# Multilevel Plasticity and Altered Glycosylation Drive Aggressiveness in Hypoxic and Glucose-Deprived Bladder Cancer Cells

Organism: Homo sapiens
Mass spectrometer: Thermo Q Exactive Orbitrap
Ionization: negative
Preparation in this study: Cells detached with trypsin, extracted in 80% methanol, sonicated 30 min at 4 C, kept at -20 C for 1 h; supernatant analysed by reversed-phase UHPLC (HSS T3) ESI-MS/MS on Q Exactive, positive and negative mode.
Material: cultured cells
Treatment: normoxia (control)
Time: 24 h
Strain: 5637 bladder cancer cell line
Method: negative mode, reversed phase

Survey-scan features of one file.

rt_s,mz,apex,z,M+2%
304,215.1654,2.8e5,-,-
304,327.8487,2.3e5,-,-
304,139.1121,2.2e5,-,-
304,367.0131,1.0e5,-,-
304,254.9422,8.6e4,-,-
304,318.9078,7.2e4,-,-
304,351.0408,6.5e4,-,-
305,179.0710,1.4e5,-,-
305,292.8918,1.2e5,-,-
305,378.8464,9.5e4,-,-
305,213.1498,8.7e4,-,-
305,332.7955,7.2e4,-,-
305,137.0349,6.3e4,-,-
306,314.1984,3.0e5,-,-
306,310.8952,1.1e5,-,-
306,226.9448,8.2e4,-,-
306,175.0178,5.8e4,-,-
308,465.8212,1.9e5,-,-
308,338.9195,9.9e4,-,-
308,281.8556,8.2e4,-,-
308,324.8801,8.0e4,-,-
308,187.8691,6.6e4,-,-
309,227.1292,2.8e5,-,-
309,369.8731,9.6e4,-,-
309,156.8949,9.3e4,-,-
309,195.9390,8.8e4,-,-
309,358.9737,8.6e4,-,-
309,169.9683,7.3e4,-,-
310,297.1717,2.9e5,-,-
310,130.9830,2.7e5,-,-
310,336.8808,2.3e5,-,-
310,199.1339,1.2e5,-,-
310,174.9628,1.1e5,-,-
310,283.8761,8.2e4,-,-
310,316.8154,6.9e4,-,-
310,139.0064,6.6e4,-,-
310,202.0091,6.1e4,-,-
312,226.9133,1.2e5,-,-
312,299.8253,7.7e4,-,-
312,308.9353,5.9e4,-,-
